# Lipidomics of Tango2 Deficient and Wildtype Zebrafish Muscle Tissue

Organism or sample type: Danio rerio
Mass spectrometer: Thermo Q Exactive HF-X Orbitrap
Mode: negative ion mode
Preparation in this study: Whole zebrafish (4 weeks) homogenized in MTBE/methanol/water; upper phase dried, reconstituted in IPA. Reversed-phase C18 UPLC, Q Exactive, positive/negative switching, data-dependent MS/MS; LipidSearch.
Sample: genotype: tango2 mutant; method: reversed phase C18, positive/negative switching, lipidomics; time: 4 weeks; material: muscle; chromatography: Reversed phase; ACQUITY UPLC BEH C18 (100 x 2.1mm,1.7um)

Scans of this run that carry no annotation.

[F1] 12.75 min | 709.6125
60.9428:118 61.9873:999 122.0136:56 202.0986:53 209.1473:67 269.2484:73 521.3445:65 702.0677:60

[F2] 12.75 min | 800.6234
60.9511:24 60.9544:23 78.9580:999 168.0426:619 169.0459:48 281.2490:36 337.3098:21 712.3484:36

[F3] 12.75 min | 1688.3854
168.0428:998 190.7914:96 215.1018:407 215.1288:838 272.3139:95 378.7416:103 714.9629:122 799.6733:999 800.6750:910 1027.5939:101

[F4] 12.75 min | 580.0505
60.8977:12 112.9940:5 215.1004:61 215.1262:16 367.0358:86 491.0473:19 511.0453:6 559.0353:16 560.0458:17 580.0500:999

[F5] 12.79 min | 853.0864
60.9452:224 78.9581:365 89.0236:147 168.0437:191 213.0150:197 279.2345:310 281.2490:382 391.3639:95 702.6233:167 853.0887:999

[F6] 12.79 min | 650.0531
60.9410:53 174.0106:34 213.0151:191 348.0173:38 367.0153:56 435.0231:102 436.0264:86 521.0223:33 581.0461:34 650.0504:999

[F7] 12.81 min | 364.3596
57.0334:27 60.9473:19 113.0017:9 321.3165:49 324.9895:11 337.3481:54 344.9988:19 364.3593:999

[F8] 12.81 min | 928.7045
78.9581:75 112.9849:82 224.0698:51 246.2951:47 267.2328:272 281.2491:999 295.2655:88 379.3579:309 393.3752:61 868.6705:65

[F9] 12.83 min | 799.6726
60.9431:28 60.9462:50 62.9916:25 78.9580:999 168.0426:714 301.7059:40 362.9243:28 542.8270:26 701.2007:42 799.6741:310

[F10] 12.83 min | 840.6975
59.0128:955 71.0128:413 78.9581:999 89.0234:730 101.0233:385 113.0237:192 119.0344:216 168.0424:617 283.2650:164 840.7001:258

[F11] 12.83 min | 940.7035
78.9581:129 97.1036:89 277.2179:999 279.2314:167 305.2502:615 367.3597:294 395.3906:371 701.2869:111 701.4092:150

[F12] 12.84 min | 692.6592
269.2490:200 281.2493:999 378.3754:362 379.3595:387 390.3748:242 404.3888:281 420.3856:369 422.4022:760 434.4004:558 692.6575:410

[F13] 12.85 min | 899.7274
78.9582:999 137.0595:110 168.0426:525 266.9332:123 271.0968:107 413.6977:118 517.9594:114 551.3684:105 702.8105:211 839.7029:570

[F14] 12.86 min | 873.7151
60.9454:161 61.9873:810 78.9580:999 89.0234:144 168.0427:858 301.7047:146 813.6876:462

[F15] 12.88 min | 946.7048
89.0232:45 96.9591:799 241.0017:57 435.2700:49 662.0195:42 701.4088:53 946.7047:999

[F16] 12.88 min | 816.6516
60.9447:53 78.9581:194 152.9956:92 168.0426:101 241.2178:106 255.2334:999 269.2493:67 283.2651:128 309.2805:49 353.3435:336

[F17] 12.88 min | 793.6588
60.9432:80 78.9581:108 97.0652:119 123.0807:71 125.0963:999 152.9959:106 187.0972:180 255.2349:56 283.2651:565 527.3941:111

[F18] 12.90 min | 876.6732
60.9495:230 61.9872:131 78.9581:180 89.0234:96 255.2331:999 301.7139:200 353.3435:347 574.3549:98 708.3854:185 708.5258:163

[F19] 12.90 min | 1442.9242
152.9953:534 277.2179:999 278.2221:268 279.2337:343 280.2348:105 301.7048:81 413.2091:192 414.2120:94 431.2178:59 694.4557:62

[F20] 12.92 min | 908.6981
89.0231:999 101.0232:671 119.0342:488 267.9920:451 301.7060:641 452.4094:725 487.2041:454 664.9515:487 701.8305:580 773.4877:442

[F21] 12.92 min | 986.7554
69.0553:227 71.0128:688 89.0234:999 101.0234:772 113.0235:510 119.0344:237 162.1293:226 583.2751:228 704.2509:612

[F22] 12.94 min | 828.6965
59.0128:999 71.0128:412 89.0234:815 101.0233:341 113.0236:170 119.0344:251 281.2493:145 337.3499:93 648.6357:243 828.6948:177

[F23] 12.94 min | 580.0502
60.9468:10 215.0683:11 215.1008:40 215.1373:9 367.0352:91 471.0299:8 491.0450:19 559.0375:16 560.0436:19 580.0499:999

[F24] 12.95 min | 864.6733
60.9402:369 60.9434:999 149.8708:340 197.0580:300 214.0178:449 389.4226:373 636.2572:374 702.5922:485

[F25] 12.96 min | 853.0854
60.9489:102 60.9522:129 78.9581:184 168.0427:88 213.0145:136 301.7099:139 305.2493:127 382.7348:73 708.9976:177 853.0874:999

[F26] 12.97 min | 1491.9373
152.9953:607 214.9934:468 215.0197:126 277.2178:999 278.2193:50 279.2328:458 301.7081:71 413.2123:211 415.2242:90 431.2191:73

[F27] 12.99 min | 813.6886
60.9455:44 78.9581:999 168.0426:708 813.6852:310

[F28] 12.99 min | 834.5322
60.9447:66 60.9477:57 78.9581:306 96.9685:57 152.9953:534 283.2648:999 327.2348:63 419.2571:150 437.2685:68 701.9517:44

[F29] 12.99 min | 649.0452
60.9454:20 213.0144:32 347.0119:27 367.0179:21 387.0245:22 390.3756:27 435.0222:191 580.0532:26 629.0388:27 649.0457:999

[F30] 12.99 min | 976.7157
96.9590:632 134.1017:83 214.2312:90 214.2535:89 249.1718:98 291.9850:90 301.7081:366 536.7859:97 709.4633:223 976.7140:999

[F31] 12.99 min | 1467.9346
152.9951:560 277.2179:999 278.2206:103 279.2319:170 303.2318:85 305.2479:160 413.2098:241 431.2205:81 709.5606:101 831.7313:55

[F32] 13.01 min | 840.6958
59.0128:999 60.9471:150 71.0128:385 78.9582:203 89.0235:887 101.0234:475 113.0238:222 119.0346:254 301.7061:217 702.5194:165

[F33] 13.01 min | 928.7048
86.9262:110 236.9989:97 279.2332:999 281.2518:122 372.0260:98 381.3734:258 398.7219:110 514.6889:110 701.9854:242 833.2354:127

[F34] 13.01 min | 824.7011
59.0128:999 60.9465:149 71.0128:574 85.0284:102 89.0234:840 101.0235:484 113.0236:224 119.0341:240 662.6501:165 701.6829:102

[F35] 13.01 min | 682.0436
60.9457:64 60.9488:101 143.0110:141 213.0150:363 223.0497:49 335.6726:51 453.0340:999 635.6191:51 650.0525:132 682.0416:482

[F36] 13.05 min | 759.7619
60.9453:88 61.9873:58 103.9192:88 125.8724:261 141.8674:139 142.8753:566 157.8623:110 175.9201:64 702.0693:50 759.7615:999

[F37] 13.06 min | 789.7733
60.9451:203 78.9580:436 152.9954:393 255.2340:132 281.2497:304 282.2531:147 283.2656:797 284.2672:517 771.7612:317 789.7724:999

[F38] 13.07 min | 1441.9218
152.9953:521 275.2002:58 277.2178:999 279.2334:392 301.7100:46 413.2099:205 415.2244:65 431.2208:82 691.4412:42 693.4556:62

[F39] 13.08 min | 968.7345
78.9583:38 168.0432:39 247.0769:31 281.2491:999 309.2808:42 419.3914:245 701.4340:32

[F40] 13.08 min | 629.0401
60.9476:28 200.0264:11 214.9797:179 521.0245:12 609.0297:14 629.0392:999

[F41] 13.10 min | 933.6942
148.8883:272 267.9780:225 273.1640:221 281.2501:999 282.2523:517 393.3760:363 394.3803:292 637.3765:242 701.2682:256 703.2439:543

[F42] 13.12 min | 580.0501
60.9455:10 347.0299:7 367.0357:87 432.0210:6 491.0478:15 529.3474:6 540.0341:6 559.0354:21 560.0433:20 580.0501:999

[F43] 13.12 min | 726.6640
60.9444:338 60.9475:241 281.2498:847 366.3742:211 367.3607:610 408.3865:256 410.4031:990 422.4017:627 680.6532:999 702.9597:231

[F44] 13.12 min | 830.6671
60.9461:34 78.9582:61 168.0430:46 224.0693:22 255.2333:999 283.2656:31 339.3271:22 367.3586:318 703.3539:26

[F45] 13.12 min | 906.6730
78.9582:54 168.0422:54 281.2490:999 303.2337:82 367.3590:317 395.3878:49 606.8453:36 703.4300:66 824.9028:36 856.6779:57

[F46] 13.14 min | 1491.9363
152.9953:738 275.2014:64 277.2180:999 279.2335:651 327.2344:55 413.2093:223 415.2237:128 431.2195:100 433.2339:68 693.4514:73

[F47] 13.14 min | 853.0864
60.9449:75 60.9481:128 78.9580:999 168.0427:596 213.0148:109 621.6282:75 702.1080:82 702.2258:75 707.6902:60 853.0849:523

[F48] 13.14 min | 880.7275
71.0127:421 89.0235:999 101.0234:366 113.0233:162 119.0338:268 255.2336:219 322.6651:86 367.3581:108 700.6548:163 702.3438:120

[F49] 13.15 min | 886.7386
71.0128:516 78.9582:126 89.0233:999 101.0236:436 113.0236:245 119.0342:292 179.0554:110 365.3808:141 393.3753:108 466.4304:455

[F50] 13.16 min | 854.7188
60.9478:59 71.0128:84 78.9581:999 89.0235:152 101.0235:102 113.0237:47 119.0339:49 168.0427:617 281.2495:103 854.7211:276

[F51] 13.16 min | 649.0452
213.0147:34 281.2491:24 347.0138:26 378.3760:45 387.0204:19 392.3925:27 435.0228:197 580.0527:23 629.0414:35 649.0466:999

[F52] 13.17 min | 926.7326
71.0128:336 71.9556:277 89.0236:999 101.0236:569 113.0246:250 119.0343:331 465.5493:245

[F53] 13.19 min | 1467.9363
152.9952:786 277.2178:999 279.2333:614 281.2467:80 301.2177:65 303.2306:79 305.2477:59 413.2111:240 415.2283:139 431.2198:80

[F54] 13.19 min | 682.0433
60.9462:131 143.0105:214 213.0147:398 281.2486:138 282.2539:121 411.4049:187 423.4049:102 453.0334:999 650.0492:124 682.0406:470

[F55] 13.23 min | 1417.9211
152.9953:759 253.2180:488 277.2181:999 279.2333:674 413.2096:232 415.2250:120 431.2213:100 709.7322:131 709.8669:125 731.9462:93

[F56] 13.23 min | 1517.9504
152.9953:808 277.2175:999 279.2340:764 301.6588:305 305.2450:90 340.0682:97 413.2104:197 415.2255:177 431.2205:94 703.3894:175

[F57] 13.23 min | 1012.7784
72.9037:162 78.9582:487 138.9147:162 152.9949:195 233.8355:173 283.2455:437 327.2323:999 708.9721:440 709.1107:339 959.3741:183

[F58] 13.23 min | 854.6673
71.0129:487 78.9580:257 89.0234:999 101.0234:325 113.0237:173 119.0338:177 168.0425:178 281.2495:357 393.3758:158 674.6436:191

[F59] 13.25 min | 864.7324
60.9459:973 213.0150:999 409.1474:632 477.3126:590 702.5358:657 702.6532:799 814.3284:604

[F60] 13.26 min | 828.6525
60.9434:44 78.9580:999 96.9688:28 122.9844:21 168.0426:604 169.0457:43 281.2491:295 365.3424:35 367.3601:63 701.9626:26

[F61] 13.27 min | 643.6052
56.0826:17 60.9476:27 222.0153:14 360.0344:15 427.2160:22 643.6049:999

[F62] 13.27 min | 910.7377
71.0129:516 89.0236:999 101.0240:550 113.0240:271 119.0341:396 149.9045:198 179.0555:220 289.1300:157 417.2439:173

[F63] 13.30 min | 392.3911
57.0336:22 60.9458:8 107.9723:5 349.3487:35 352.9830:8 365.3799:39 372.0001:10 373.0019:9 392.3907:999

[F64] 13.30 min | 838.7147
59.0129:999 71.0128:522 78.9582:243 89.0235:863 101.0236:468 113.0232:162 119.0341:213 152.9960:428 283.2645:448 702.3929:159

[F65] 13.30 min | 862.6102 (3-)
301.6597:999 351.4997:329 385.2566:348 435.0155:406 702.3831:592 1198.8395:336 1499.4720:323

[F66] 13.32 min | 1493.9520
152.9952:843 277.2178:999 279.2334:720 281.2486:191 301.7092:60 327.2304:84 413.2100:233 415.2253:151 431.2197:95 695.4681:55

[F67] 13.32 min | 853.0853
60.9457:221 60.9490:99 78.9581:163 168.0422:147 213.0146:137 593.5605:91 702.0999:155 742.1629:82 807.8517:86 853.0918:999

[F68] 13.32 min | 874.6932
60.9423:999 78.9578:378 87.8459:407 88.3351:371 89.5704:378 162.2698:375 193.3417:397 218.1811:425 271.4312:366

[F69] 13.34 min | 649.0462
60.9455:110 237.2222:347 263.2391:206 349.3491:379 366.3723:232 392.3911:999 393.3942:165 408.3840:99 435.0237:137 649.0470:583

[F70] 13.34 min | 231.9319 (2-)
99.9249:999 100.9326:363 115.9199:698 116.9276:537 129.9356:308 142.9437:380 143.9513:458 175.9414:955 186.9338:583 187.9417:635

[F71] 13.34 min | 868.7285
60.9486:148 71.0127:222 78.9579:297 89.0234:515 101.0233:270 113.0237:127 119.0340:162 168.0429:119 214.9677:206 214.9932:999

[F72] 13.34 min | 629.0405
60.9478:28 65.8968:12 214.9764:178 311.9956:11 347.0081:12 430.3512:10 609.0252:24 609.7159:11 629.0392:999

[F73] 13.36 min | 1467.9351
152.9952:850 253.2163:133 277.2174:999 278.2190:113 279.2336:598 280.2352:72 281.2475:136 305.2467:61 413.2121:207 710.2107:103

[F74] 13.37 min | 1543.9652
152.9950:963 277.2178:476 279.2335:999 281.2460:216 299.8374:98 327.2307:141 415.2231:125 433.2417:94 489.4643:96 743.4619:94

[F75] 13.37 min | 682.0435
60.9442:45 92.9949:35 143.0107:202 213.0148:337 229.0095:55 239.0116:49 425.0234:29 453.0334:999 650.0519:87 682.0424:472

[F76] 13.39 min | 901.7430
78.9581:999 85.9776:87 88.9110:96 89.0233:97 168.0430:790 648.0167:100 841.7238:502

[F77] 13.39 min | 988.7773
78.9579:239 95.8860:73 301.7058:290 303.2341:999 336.7484:80 474.2666:74 602.9000:82 609.4595:74 703.6904:171 737.9892:84

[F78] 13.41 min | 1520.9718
152.9952:999 277.2178:861 278.2208:252 279.2334:679 280.2338:162 303.2321:94 305.2499:230 327.2316:89 413.2123:246 415.2238:111

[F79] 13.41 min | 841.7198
59.0127:49 60.9528:93 78.9581:999 168.0424:728 665.9799:50 708.3878:97 708.5283:95 758.8854:48 820.9371:50 841.7227:314

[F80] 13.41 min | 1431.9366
152.9951:828 263.2018:194 265.2166:138 267.2330:218 277.2173:999 279.2325:539 281.2477:206 413.2079:173 415.2283:132 708.4046:284

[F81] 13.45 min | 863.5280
60.9451:999 60.9483:785 164.9747:513 213.0149:519 433.3686:465 472.8922:408 515.9468:479 536.1313:467 604.9493:490 701.2907:845

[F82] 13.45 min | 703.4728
60.9457:292 78.9580:999 128.8277:102 239.2380:949 375.2314:921 393.2419:301 624.6305:109

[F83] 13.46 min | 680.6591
52.9907:141 60.9457:377 60.9488:162 112.0183:165 213.0136:324 301.7108:347 337.3490:411 452.0331:930 680.6620:999

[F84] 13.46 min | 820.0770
60.9412:246 60.9445:328 148.8652:136 177.9999:158 197.8867:131 269.2473:337 282.2565:174 701.5999:263 820.0759:999

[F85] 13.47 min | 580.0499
60.9466:13 116.9472:6 347.0290:7 367.0353:96 367.0816:9 491.0461:13 540.0394:7 559.0332:15 560.0396:18 580.0502:999

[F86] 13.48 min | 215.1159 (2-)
60.9498:153 125.8728:341 128.9946:115 153.1281:124 159.0428:107 166.9924:299 182.8588:999 194.9874:597 195.0065:146 197.1192:147

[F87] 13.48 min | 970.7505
78.9580:92 104.9952:60 153.8984:65 255.2328:75 281.2489:999 309.2831:69 332.2546:65 421.4065:290 611.7130:63 702.6219:171

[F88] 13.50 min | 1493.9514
152.9952:836 253.2162:65 277.2177:999 278.2214:63 279.2331:685 281.2488:209 327.2322:63 413.2115:227 415.2268:166 431.2189:86

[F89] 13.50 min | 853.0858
60.9484:203 71.0129:165 78.9582:195 89.0236:319 101.0234:203 213.0150:236 301.7060:205 695.7435:119 702.6204:141 853.0922:999

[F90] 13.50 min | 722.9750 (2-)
152.9953:372 277.2177:853 278.2216:202 279.2333:999 280.2371:174 281.2491:502 282.2527:85 283.2655:93 413.2090:88 415.2242:76

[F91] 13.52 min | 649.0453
213.0151:26 347.0132:15 367.0192:22 387.0250:15 392.3911:23 435.0228:180 521.0214:17 580.0508:22 629.0382:30 649.0462:999

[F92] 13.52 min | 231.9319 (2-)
99.9248:935 100.9327:411 115.9198:619 116.9277:528 129.9357:322 142.9435:369 143.9514:489 175.9415:999 186.9337:494 187.9416:639

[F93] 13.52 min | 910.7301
78.9579:48 168.0423:43 224.0708:38 255.2325:87 281.2491:999 337.3122:58 421.4056:292 447.4243:26 646.4838:25 702.6307:27

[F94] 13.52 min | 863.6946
60.9469:999 92.9276:375 95.8969:344 120.0930:308 168.0290:362 213.0148:523 286.2892:416 311.2547:343 379.7338:356 702.2166:699

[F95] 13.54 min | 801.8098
60.9468:111 75.1019:44 100.8942:45 263.1834:48 279.2306:51 398.8369:47 401.4628:45 648.5988:48 702.2049:60 801.8085:999

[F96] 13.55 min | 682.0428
60.9421:76 143.0104:184 213.0147:398 229.0118:59 239.0113:61 317.0251:36 452.0283:36 453.0341:999 650.0573:100 682.0434:583

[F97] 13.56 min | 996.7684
97.0109:94 192.2476:93 214.9757:777 215.0020:716 233.8385:89 281.2493:999 286.7747:89 312.7522:100 447.4223:244 599.2688:93

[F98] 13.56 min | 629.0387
60.9472:17 60.9503:19 89.0664:10 187.9574:11 416.0269:19 429.0229:11 481.0064:15 521.0236:12 609.0329:15 629.0392:999

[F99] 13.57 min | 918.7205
169.0082:62 170.0876:64 192.1592:72 255.2334:999 255.2627:90 283.2640:100 367.3606:108 395.3891:239 419.8732:76 422.0249:74

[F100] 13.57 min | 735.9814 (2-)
152.9952:383 277.2180:999 278.2213:201 279.2334:907 280.2364:177 281.2492:326 305.2497:451 306.2503:84 307.2644:292 413.2099:101
